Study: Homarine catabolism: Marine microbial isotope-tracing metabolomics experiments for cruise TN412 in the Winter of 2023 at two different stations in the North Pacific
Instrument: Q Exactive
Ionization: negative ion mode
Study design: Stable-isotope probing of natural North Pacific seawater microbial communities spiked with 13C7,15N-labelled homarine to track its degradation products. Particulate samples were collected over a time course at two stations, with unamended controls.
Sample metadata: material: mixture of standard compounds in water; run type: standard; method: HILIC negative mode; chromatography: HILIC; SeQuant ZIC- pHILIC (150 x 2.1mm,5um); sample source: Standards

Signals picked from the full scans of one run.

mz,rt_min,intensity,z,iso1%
138.019,19.21,4.4e4,-,-
298.903,19.21,3.6e4,-,-
147.030,19.24,4.1e4,-,-
212.132,19.24,3.7e4,-,-
160.062,19.25,4.5e4,-,-
129.029,19.25,3.5e4,-,-
98.966,19.27,3.7e4,-,-
61.037,19.28,5.1e4,-,-
241.923,19.33,4.4e4,-,-
61.001,19.35,1.5e5,-,-
214.081,19.35,1.1e5,-,-
135.067,19.35,3.8e4,-,-
212.132,19.36,3.6e4,-,-
115.029,19.38,4.0e4,-,-
157.011,19.38,3.8e4,-,-
147.030,19.38,3.7e4,-,-
119.024,19.39,8.7e4,-,-
132.019,19.39,4.0e4,-,-
159.030,19.39,3.8e4,-,-
148.112,19.39,3.6e4,-,-
180.957,19.41,5.0e4,-,-
271.901,19.41,4.5e4,-,-
117.020,19.47,4.3e4,-,-
258.944,19.47,4.2e4,-,-
61.001,19.49,2.2e5,-,-
61.036,19.49,6.6e4,-,-
61.037,19.49,5.9e4,-,-
201.078,19.49,5.5e4,-,-
122.035,19.50,3.1e5,-,-
120.056,19.50,3.0e5,-,-
200.094,19.50,3.8e4,-,-
110.035,19.52,2.5e5,-,-
84.027,19.52,3.9e4,-,-
95.060,19.52,3.7e4,-,-
176.082,19.55,3.5e4,-,-
126.030,19.57,3.8e4,-,-
61.027,19.58,6.5e4,-,-
158.035,19.58,3.5e4,-,-
117.045,19.58,3.5e4,-,-
107.043,19.60,1.8e5,-,-
125.034,19.60,1.2e5,-,-
108.038,19.60,5.3e4,-,-
137.046,19.60,4.6e4,-,-
135.055,19.62,8.3e4,-,-
124.059,19.62,4.1e4,-,-
271.900,19.62,3.9e4,-,-
61.036,19.63,7.6e4,-,-
84.044,19.63,4.3e4,-,-
228.089,19.66,4.2e4,-,-
112.039,19.70,4.5e4,-,-
88.003,19.70,3.8e4,-,-
212.235,19.71,6.0e4,-,-
61.001,19.73,3.5e5,-,-
203.093,19.73,3.9e4,-,-
212.132,19.73,3.7e4,-,-
212.239,19.74,3.8e4,-,-
158.924,19.74,3.7e4,-,-
115.029,19.76,4.0e4,-,-
141.030,19.79,3.5e4,-,-
283.264,19.80,6.5e4,-,-
134.959,19.80,3.5e4,-,-
101.034,19.82,4.6e4,-,-
61.027,19.83,5.8e4,-,-
161.082,19.85,5.9e4,-,-
133.984,19.87,1.6e5,-,-
165.077,19.88,5.6e4,-,-
200.094,19.88,4.4e4,-,-
355.870,19.90,3.9e4,-,-
193.972,19.90,3.8e4,-,-
137.046,19.91,5.8e4,-,-
176.046,19.91,4.0e4,-,-
154.061,19.91,4.0e4,-,-
119.035,19.91,3.9e4,-,-
271.900,19.91,3.5e4,-,-
121.051,19.93,3.0e5,-,-
121.040,19.93,1.7e5,-,-
76.987,19.93,8.2e4,-,-
304.886,19.93,3.8e4,-,-
127.050,19.94,8.0e4,-,-
156.056,19.94,6.2e4,-,-
164.082,19.94,6.1e4,-,-
205.072,19.94,5.8e4,-,-
132.019,19.94,4.6e4,-,-
94.040,19.94,4.2e4,-,-
122.071,19.94,4.1e4,-,-
117.045,19.94,4.1e4,-,-
168.077,19.94,3.9e4,-,-
143.035,19.94,3.9e4,-,-
147.030,19.94,3.6e4,-,-
200.057,19.94,3.5e4,-,-
212.235,19.96,5.1e4,-,-
85.039,19.98,3.6e4,-,-
61.027,20.02,7.0e4,-,-
225.089,20.04,3.6e4,-,-
190.918,20.05,4.4e4,-,-
210.078,20.07,3.8e4,-,-
157.011,20.08,3.7e4,-,-
61.017,20.12,4.0e5,-,-
211.912,20.12,8.6e4,-,-
94.003,20.12,5.4e4,-,-
212.240,20.12,3.6e4,-,-
122.035,20.13,3.7e5,-,-
66.008,20.13,3.5e5,-,-
120.056,20.13,2.8e5,-,-
147.066,20.13,1.7e5,-,-
119.024,20.13,1.4e5,-,-
149.046,20.13,1.4e5,-,-
177.077,20.13,1.1e5,-,-
84.019,20.13,1.1e5,-,-
152.046,20.13,9.1e4,-,-
164.046,20.13,7.7e4,-,-
160.062,20.13,6.3e4,-,-
174.078,20.13,5.9e4,-,-
112.014,20.13,5.4e4,-,-
191.057,20.13,5.3e4,-,-
142.040,20.13,5.0e4,-,-
261.913,20.13,4.7e4,-,-
96.019,20.13,4.7e4,-,-
146.054,20.13,4.3e4,-,-
158.046,20.13,4.3e4,-,-
135.019,20.13,4.0e4,-,-
137.054,20.13,3.7e4,-,-
174.974,20.13,3.7e4,-,-
80.964,20.15,4.0e5,-,-
210.059,20.15,1.3e5,-,-
141.000,20.15,8.4e4,-,-
112.998,20.15,8.4e4,-,-
79.029,20.15,7.6e4,-,-
138.030,20.15,6.3e4,-,-
212.235,20.15,6.2e4,-,-
183.067,20.15,4.0e4,-,-
115.014,20.15,3.6e4,-,-
97.040,20.16,1.5e5,-,-
125.035,20.16,1.4e5,-,-
111.019,20.16,1.4e5,-,-
139.050,20.16,7.0e4,-,-
146.024,20.16,3.5e4,-,-
120.019,20.18,7.7e4,-,-
87.019,20.18,4.5e4,-,-
110.024,20.18,4.5e4,-,-
212.876,20.18,3.6e4,-,-
214.080,20.19,1.3e5,-,-
72.008,20.19,4.9e4,-,-
212.017,20.19,4.6e4,-,-
241.923,20.19,4.2e4,-,-
92.049,20.21,1.2e5,-,-
188.057,20.21,5.0e4,-,-
61.115,20.22,1.5e5,-,-
61.037,20.22,5.7e4,-,-
76.990,20.24,3.2e5,-,-
206.952,20.24,2.1e5,-,-
61.005,20.24,5.0e4,-,-
171.138,20.24,4.4e4,-,-
164.939,20.27,3.7e4,-,-
143.107,20.29,9.3e4,-,-
180.957,20.30,4.3e4,-,-
179.941,20.30,3.6e4,-,-
146.024,20.30,3.6e4,-,-
263.912,20.32,4.6e4,-,-
115.029,20.32,3.9e4,-,-
117.018,20.33,6.3e4,-,-
283.630,20.33,3.8e4,-,-
256.946,20.35,8.4e4,-,-
101.023,20.38,1.9e5,-,-
61.027,20.38,6.7e4,-,-
136.051,20.39,3.5e5,-,-
133.984,20.39,1.4e5,-,-
112.039,20.39,4.8e4,-,-
214.933,20.39,4.7e4,-,-
147.030,20.39,4.4e4,-,-
176.082,20.39,4.1e4,-,-
134.981,20.41,1.7e5,-,-
191.093,20.41,4.1e4,-,-
212.132,20.41,4.1e4,-,-
61.000,20.43,3.6e5,-,-
148.112,20.44,4.3e4,-,-
72.992,20.44,3.9e4,-,-
94.003,20.46,3.8e4,-,-
98.966,20.46,3.8e4,-,-
142.040,20.47,4.2e4,-,-
193.073,20.49,5.7e4,-,-
161.082,20.49,3.5e4,-,-
173.977,20.50,4.0e4,-,-
126.030,20.50,3.7e4,-,-
80.916,20.53,3.7e4,-,-
179.941,20.53,3.7e4,-,-
61.036,20.57,7.6e4,-,-
180.957,20.61,5.2e4,-,-
238.948,20.61,3.5e4,-,-
241.923,20.63,4.2e4,-,-
146.054,20.64,5.0e4,-,-
185.082,20.64,4.7e4,-,-
147.030,20.64,4.3e4,-,-
191.093,20.64,4.0e4,-,-
126.030,20.64,4.0e4,-,-
61.017,20.66,3.2e5,-,-
112.998,20.66,4.1e4,-,-
211.277,20.66,3.8e4,-,-
220.944,20.66,3.5e4,-,-
249.970,20.66,3.5e4,-,-
211.912,20.67,7.0e4,-,-
107.037,20.67,4.7e4,-,-
210.078,20.69,3.8e4,-,-
122.071,20.69,3.6e4,-,-
222.929,20.72,7.9e4,-,-
304.887,20.72,3.5e4,-,-
263.912,20.74,4.7e4,-,-
272.924,20.75,5.8e4,-,-
262.413,20.75,3.7e4,-,-
193.972,20.75,3.5e4,-,-
190.918,20.77,4.4e4,-,-
200.057,20.77,3.6e4,-,-
177.041,20.78,4.2e4,-,-
162.066,20.80,1.9e5,-,-
119.024,20.80,1.4e5,-,-
133.040,20.80,1.4e5,-,-
117.019,20.80,5.6e4,-,-
164.082,20.80,5.3e4,-,-
203.093,20.80,4.8e4,-,-
132.019,20.80,4.6e4,-,-
169.051,20.80,4.5e4,-,-
261.913,20.80,3.8e4,-,-
99.925,20.81,3.6e4,-,-
97.003,20.83,4.8e4,-,-
100.003,20.83,4.7e4,-,-
184.937,20.89,7.2e4,-,-
191.975,20.91,1.0e5,-,-
122.035,20.92,4.0e5,-,-
81.045,20.92,3.0e5,-,-
124.050,20.92,2.2e5,-,-
111.055,20.92,1.5e5,-,-
113.034,20.92,9.2e4,-,-
115.014,20.92,4.6e4,-,-
116.034,20.92,4.5e4,-,-
180.077,20.92,4.0e4,-,-
85.003,20.92,3.9e4,-,-
149.054,20.92,3.9e4,-,-
196.062,20.92,3.8e4,-,-
139.937,20.95,3.8e4,-,-
199.062,20.95,3.6e4,-,-
61.001,20.97,3.7e5,-,-
214.081,21.02,1.1e5,-,-
137.940,21.03,1.9e5,-,-
192.972,21.03,1.3e5,-,-
107.037,21.05,4.4e4,-,-
123.055,21.06,2.2e5,-,-
176.057,21.06,4.5e4,-,-
249.970,21.06,3.6e4,-,-
61.017,21.08,2.7e5,-,-
158.071,21.08,4.0e4,-,-
208.949,21.09,8.1e4,-,-
271.901,21.09,5.5e4,-,-
111.936,21.09,4.7e4,-,-
71.013,21.09,4.2e4,-,-
122.035,21.11,4.0e5,-,-
190.974,21.11,2.4e5,-,-
111.055,21.11,1.3e5,-,-
135.019,21.11,4.9e4,-,-
123.030,21.11,4.2e4,-,-
176.082,21.11,3.6e4,-,-
115.075,21.13,1.4e5,-,-
61.036,21.14,4.5e4,-,-
80.964,21.16,3.0e5,-,-
61.027,21.16,6.2e4,-,-
109.941,21.17,1.1e5,-,-
89.023,21.17,5.1e4,-,-
263.912,21.17,4.5e4,-,-
149.035,21.17,3.8e4,-,-
164.065,21.19,3.6e4,-,-
199.062,21.22,3.5e4,-,-
117.019,21.25,5.6e4,-,-
95.979,21.28,4.4e4,-,-
220.944,21.30,4.6e4,-,-
162.078,21.31,5.6e4,-,-
132.019,21.31,4.5e4,-,-
95.060,21.31,3.8e4,-,-
132.039,21.31,3.5e4,-,-
93.028,21.31,3.5e4,-,-
61.004,21.33,5.3e4,-,-
250.922,21.33,3.9e4,-,-
170.046,21.33,3.6e4,-,-
61.001,21.36,3.0e5,-,-
61.115,21.36,1.6e5,-,-
61.036,21.37,7.3e4,-,-
243.100,21.37,3.6e4,-,-
107.037,21.39,5.4e4,-,-
137.054,21.39,3.9e4,-,-
117.019,21.41,5.6e4,-,-
81.045,21.42,3.7e5,-,-
85.040,21.42,4.4e4,-,-
93.045,21.42,4.2e4,-,-
115.050,21.42,3.9e4,-,-
133.051,21.44,2.8e5,-,-
185.046,21.45,4.0e4,-,-
199.073,21.45,3.5e4,-,-
153.066,21.45,3.5e4,-,-
211.912,21.50,5.7e4,-,-
122.024,21.50,3.8e4,-,-
76.987,21.53,3.6e5,-,-
111.019,21.53,2.0e5,-,-
117.019,21.53,7.8e4,-,-
61.004,21.53,6.9e4,-,-
146.054,21.53,5.6e4,-,-
155.045,21.53,5.1e4,-,-
182.056,21.53,5.0e4,-,-
84.044,21.53,4.0e4,-,-
249.970,21.53,3.9e4,-,-
119.048,21.53,3.5e4,-,-
138.066,21.55,1.7e5,-,-
176.082,21.55,3.8e4,-,-
185.083,21.58,6.2e4,-,-
217.073,21.58,4.1e4,-,-
130.040,21.59,3.3e5,-,-
200.057,21.59,4.9e4,-,-
84.019,21.61,1.2e5,-,-
176.057,21.61,7.0e4,-,-
212.236,21.61,5.8e4,-,-
123.030,21.61,4.2e4,-,-
241.084,21.61,4.2e4,-,-
125.071,21.61,4.1e4,-,-
153.030,21.61,3.5e4,-,-
198.955,21.64,5.3e4,-,-
147.055,21.64,4.6e4,-,-
98.035,21.65,1.1e5,-,-
190.062,21.65,5.5e4,-,-
225.089,21.65,5.3e4,-,-
177.041,21.65,4.8e4,-,-
85.003,21.65,4.4e4,-,-
141.066,21.65,3.9e4,-,-
136.014,21.65,3.9e4,-,-
229.084,21.65,3.8e4,-,-
218.068,21.69,4.9e4,-,-
156.041,21.69,4.9e4,-,-
261.913,21.70,3.8e4,-,-
122.071,21.72,4.9e4,-,-
112.050,21.72,4.4e4,-,-
93.045,21.72,3.7e4,-,-
211.073,21.72,3.5e4,-,-
137.054,21.78,4.2e4,-,-
108.044,21.78,4.0e4,-,-
173.977,21.78,3.7e4,-,-
97.003,21.79,5.3e4,-,-
241.923,21.79,4.2e4,-,-
185.046,21.79,4.2e4,-,-
215.094,21.79,3.9e4,-,-
180.957,21.81,4.5e4,-,-
61.027,21.84,7.7e4,-,-
167.057,21.84,4.1e4,-,-
241.084,21.84,3.7e4,-,-
137.035,21.86,1.6e5,-,-
82.040,21.87,3.5e5,-,-
118.040,21.87,3.4e5,-,-
93.008,21.87,3.1e5,-,-
147.067,21.87,2.6e5,-,-
186.078,21.87,1.6e5,-,-
165.077,21.87,8.9e4,-,-
117.020,21.87,8.3e4,-,-
169.051,21.87,6.2e4,-,-
232.084,21.87,5.7e4,-,-
148.062,21.87,5.4e4,-,-
149.054,21.87,5.3e4,-,-
176.082,21.87,5.0e4,-,-
119.048,21.87,3.8e4,-,-
96.019,21.87,3.8e4,-,-
164.939,21.87,3.7e4,-,-
182.046,21.87,3.6e4,-,-
162.030,21.89,4.4e4,-,-
190.062,21.89,3.7e4,-,-
200.057,21.95,4.8e4,-,-
214.081,21.97,1.1e5,-,-
155.045,21.98,3.8e4,-,-
115.050,22.00,4.0e4,-,-
61.002,22.01,2.1e5,-,-
296.897,22.01,3.8e4,-,-
261.913,22.06,3.5e4,-,-
88.003,22.08,5.2e4,-,-
263.911,22.09,4.0e4,-,-
219.088,22.09,3.5e4,-,-
173.977,22.11,3.9e4,-,-
61.001,22.14,3.9e5,-,-
194.905,22.16,3.8e4,-,-
232.084,22.17,4.5e4,-,-
101.023,22.19,2.1e5,-,-
109.941,22.19,7.7e4,-,-
190.062,22.19,4.1e4,-,-
242.922,22.19,3.5e4,-,-
85.003,22.20,3.7e4,-,-
61.017,22.22,2.2e5,-,-
80.916,22.22,4.6e4,-,-
167.057,22.22,4.2e4,-,-
124.054,22.22,3.6e4,-,-
84.044,22.23,5.3e4,-,-
174.974,22.23,4.2e4,-,-
98.966,22.23,4.0e4,-,-
99.055,22.23,4.0e4,-,-
92.013,22.23,3.6e4,-,-
123.030,22.25,4.6e4,-,-
207.088,22.25,3.7e4,-,-
76.969,22.27,1.1e5,-,-
190.918,22.27,3.7e4,-,-
